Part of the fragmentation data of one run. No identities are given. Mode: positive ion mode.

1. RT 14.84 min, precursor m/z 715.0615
M/Z | 71.0371 | 73.0341 | 88.0635 | 90.0608 | 177.0435 | 179.0405 | 181.0376 | 283.0500 | 285.0467 | 287.0437 | 289.0414 | 338.0490 | 340.0468
I(rel) | 12 | 5 | 7 | 2 | 61 | 100 | 39 | 4 | 16 | 10 | 3 | 5 | 6

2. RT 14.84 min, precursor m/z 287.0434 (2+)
M/Z | 52.8018 | 53.4837 | 55.0546 | 57.0701 | 57.1428 | 58.0592 | 60.4096 | 86.2538 | 106.6433 | 107.1002 | 107.7336 | 108.4103 | 113.0599 | 129.0183 | 138.8814 | 144.2537 | 149.5959 | 171.1171 | 184.5909 | 189.0578 | 189.1273 | 195.2223 | 199.1483 | 216.1392 | 216.2749 | 229.3435 | 245.9049 | 280.9865
I(rel) | 36 | 38 | 35 | 39 | 37 | 38 | 37 | 41 | 38 | 44 | 37 | 39 | 100 | 53 | 53 | 45 | 41 | 53 | 42 | 48 | 54 | 45 | 58 | 43 | 49 | 41 | 45 | 44

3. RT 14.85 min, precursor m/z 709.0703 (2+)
M/Z | 71.0370 | 88.0636 | 91.6207 | 91.6237 | 177.0434 | 179.0404 | 283.0486 | 285.0461
I(rel) | 10 | 8 | 4 | 2 | 100 | 30 | 13 | 8

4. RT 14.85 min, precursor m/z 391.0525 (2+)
M/Z | 57.0702 | 71.0856 | 80.9478 | 82.9448 | 129.0446 | 149.0233 | 151.3811 | 177.0437 | 179.0407 | 238.1181 | 265.1000 | 352.7340
I(rel) | 12 | 14 | 16 | 3 | 2 | 100 | 2 | 10 | 8 | 2 | 2 | 2

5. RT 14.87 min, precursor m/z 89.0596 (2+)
M/Z | 52.4147 | 55.9347 | 58.0290 | 62.8467 | 65.9924 | 72.0444 | 72.4377 | 72.9371 | 73.5469 | 73.8144 | 74.9977 | 75.4961 | 77.9987 | 85.2189 | 86.5056 | 87.0041 | 89.0597 | 90.9478 | 96.0094 | 96.4446 | 99.9480 | 108.9583
I(rel) | 3 | 3 | 3 | 3 | 3 | 13 | 3 | 23 | 3 | 3 | 14 | 5 | 6 | 3 | 12 | 78 | 100 | 17 | 13 | 3 | 6 | 18

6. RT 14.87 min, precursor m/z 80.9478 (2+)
M/Z | 64.1753 | 80.9478 | 85.7825
I(rel) | 1 | 100 | 1

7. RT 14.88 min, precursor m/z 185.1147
M/Z | 185.1149
I(rel) | 100

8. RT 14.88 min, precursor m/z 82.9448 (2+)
M/Z | 50.1495 | 51.2504 | 54.1513 | 55.0545 | 58.9188 | 64.7487 | 70.0332 | 70.3144 | 72.4250 | 73.8992 | 75.6353 | 79.8264 | 82.9449 | 85.5105 | 91.5438 | 101.4157 | 101.9989
I(rel) | 1 | 1 | 1 | 10 | 1 | 1 | 1 | 1 | 1 | 1 | 1 | 1 | 100 | 1 | 1 | 1 | 1

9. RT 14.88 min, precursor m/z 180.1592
M/Z | 63.0713 | 72.9375 | 73.0747 | 80.1004 | 80.9479 | 85.9327 | 109.1182 | 111.9533 | 173.9328
I(rel) | 3 | 3 | 2 | 2 | 100 | 3 | 2 | 3 | 3

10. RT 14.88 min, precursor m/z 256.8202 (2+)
M/Z | 80.9479 | 82.9449 | 138.9065 | 140.9035
I(rel) | 100 | 34 | 2 | 2

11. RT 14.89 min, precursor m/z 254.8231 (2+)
M/Z | 80.9478 | 138.9065
I(rel) | 100 | 4

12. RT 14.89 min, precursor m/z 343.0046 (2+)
M/Z | 57.0702 | 80.9478 | 82.9449 | 104.9924 | 111.0077 | 139.0026 | 157.0132 | 175.0239
I(rel) | 10 | 18 | 53 | 3 | 3 | 97 | 100 | 2

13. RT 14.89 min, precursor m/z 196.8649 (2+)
M/Z | 80.9479
I(rel) | 100

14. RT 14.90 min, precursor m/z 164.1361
M/Z | 57.0702 | 58.0735 | 72.9372 | 80.9479 | 89.0597 | 90.9477 | 99.9480 | 113.9638 | 131.9744
I(rel) | 4 | 7 | 21 | 7 | 4 | 14 | 2 | 100 | 39

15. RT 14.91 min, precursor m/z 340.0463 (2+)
M/Z | 66.0745 | 80.9479 | 82.9449 | 91.6217 | 104.9923 | 105.9957 | 107.9668 | 138.9065 | 140.9035 | 157.5458 | 190.7710 | 195.3076 | 258.1978
I(rel) | 2 | 100 | 35 | 3 | 4 | 3 | 3 | 4 | 3 | 2 | 2 | 2 | 2

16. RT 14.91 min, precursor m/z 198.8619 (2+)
M/Z | 80.9479 | 82.9449
I(rel) | 100 | 54

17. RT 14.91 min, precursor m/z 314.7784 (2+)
M/Z | 80.9479 | 82.9449 | 138.9066 | 140.9036
I(rel) | 100 | 25 | 5 | 3

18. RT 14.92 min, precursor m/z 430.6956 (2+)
M/Z | 80.9479 | 82.9449 | 138.9065 | 140.9036 | 196.8652 | 198.8622
I(rel) | 100 | 17 | 13 | 5 | 9 | 7

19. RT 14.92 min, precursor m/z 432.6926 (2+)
M/Z | 80.9478 | 82.9449 | 138.9065 | 140.9035 | 196.8652 | 198.8622 | 200.8592
I(rel) | 100 | 42 | 10 | 11 | 6 | 11 | 3

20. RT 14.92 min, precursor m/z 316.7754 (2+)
M/Z | 80.9479 | 82.9449 | 138.9066 | 140.9035
I(rel) | 100 | 67 | 4 | 7

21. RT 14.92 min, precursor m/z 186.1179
M/Z | 63.0698 | 93.9284 | 109.0750 | 128.8716 | 186.1182
I(rel) | 1 | 1 | 1 | 1 | 100

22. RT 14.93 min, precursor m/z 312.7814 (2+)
M/Z | 80.9478 | 138.9065 | 196.8652
I(rel) | 100 | 7 | 2

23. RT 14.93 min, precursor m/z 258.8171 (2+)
M/Z | 80.9479 | 82.9449 | 140.9036
I(rel) | 98 | 100 | 4

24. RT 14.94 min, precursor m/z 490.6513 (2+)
M/Z | 80.9479 | 82.9449 | 138.9065 | 140.9035 | 196.8651 | 198.8622 | 200.8592 | 256.8205
I(rel) | 100 | 34 | 18 | 15 | 12 | 18 | 3 | 4

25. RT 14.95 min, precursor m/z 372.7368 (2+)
M/Z | 80.9478 | 82.9449 | 138.9065 | 140.9035 | 196.8651 | 198.8621
I(rel) | 100 | 20 | 14 | 7 | 3 | 4

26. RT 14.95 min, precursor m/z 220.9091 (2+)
M/Z | 80.9478 | 104.9923
I(rel) | 100 | 6

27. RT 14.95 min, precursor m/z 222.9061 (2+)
M/Z | 80.9478 | 82.9448 | 104.9923 | 140.9034
I(rel) | 100 | 97 | 10 | 2

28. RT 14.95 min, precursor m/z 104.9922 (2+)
M/Z | 51.4187 | 56.9104 | 58.0479 | 58.1308 | 76.5691 | 80.9195 | 82.5846 | 87.3778 | 87.9610
I(rel) | 87 | 88 | 84 | 75 | 78 | 80 | 90 | 100 | 85

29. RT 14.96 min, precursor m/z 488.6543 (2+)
M/Z | 80.9478 | 82.9448 | 138.9065 | 140.9035 | 196.8651 | 198.8621 | 254.8234 | 256.8205
I(rel) | 100 | 14 | 22 | 7 | 19 | 12 | 3 | 3

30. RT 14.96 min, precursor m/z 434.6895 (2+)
M/Z | 80.9478 | 82.9448 | 138.9065 | 140.9035 | 142.9006 | 196.8651 | 198.8621 | 200.8591
I(rel) | 100 | 76 | 7 | 15 | 4 | 3 | 12 | 8

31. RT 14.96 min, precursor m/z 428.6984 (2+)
M/Z | 80.9478 | 138.9065 | 196.8651
I(rel) | 100 | 16 | 14

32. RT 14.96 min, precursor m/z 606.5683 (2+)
M/Z | 80.9478 | 82.9448 | 138.9064 | 140.9034 | 196.8650 | 198.8620 | 200.8591 | 254.8232 | 256.8203 | 258.8172
I(rel) | 100 | 25 | 23 | 13 | 30 | 30 | 4 | 12 | 21 | 5

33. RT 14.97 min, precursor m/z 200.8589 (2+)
M/Z | 80.9478 | 82.9449
I(rel) | 48 | 100

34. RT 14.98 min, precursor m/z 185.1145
M/Z | 75.0680 | 86.9984 | 107.0475 | 116.9237 | 167.0153 | 185.1148
I(rel) | 1 | 1 | 1 | 1 | 1 | 100

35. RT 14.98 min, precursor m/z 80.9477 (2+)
M/Z | 61.0676 | 62.4708 | 66.6228 | 68.3354 | 76.0165 | 80.9478 | 84.9468 | 92.0536
I(rel) | 1 | 1 | 1 | 1 | 1 | 100 | 1 | 1

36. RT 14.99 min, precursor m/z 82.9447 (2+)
M/Z | 51.8143 | 53.3444 | 56.2499 | 58.5551 | 58.6868 | 71.3365 | 74.4738 | 82.9449 | 97.4648 | 101.8575 | 104.0901
I(rel) | 1 | 1 | 1 | 1 | 1 | 1 | 1 | 100 | 1 | 1 | 1

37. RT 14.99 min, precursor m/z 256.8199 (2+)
M/Z | 80.9478 | 82.9448 | 138.9065 | 140.9035
I(rel) | 100 | 35 | 3 | 2

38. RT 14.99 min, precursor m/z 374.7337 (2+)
M/Z | 80.9478 | 82.9448 | 138.9065 | 140.9035 | 196.8649 | 198.8621
I(rel) | 100 | 52 | 10 | 14 | 2 | 6

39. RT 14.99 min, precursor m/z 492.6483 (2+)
M/Z | 80.9478 | 82.9448 | 138.9065 | 140.9035 | 142.9006 | 196.8651 | 198.8621 | 200.8591 | 256.8204 | 258.8174
I(rel) | 100 | 63 | 14 | 22 | 5 | 7 | 23 | 11 | 4 | 3

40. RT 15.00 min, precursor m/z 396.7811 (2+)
M/Z | 80.9478 | 82.9448 | 104.9923 | 138.9065 | 140.9035 | 196.8650 | 198.8621 | 220.9092
I(rel) | 100 | 25 | 7 | 7 | 5 | 2 | 4 | 2

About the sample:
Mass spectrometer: Thermo Exactive Plus Orbitrap
Sample: method: HILIC, positive mode; run type: blank
Project: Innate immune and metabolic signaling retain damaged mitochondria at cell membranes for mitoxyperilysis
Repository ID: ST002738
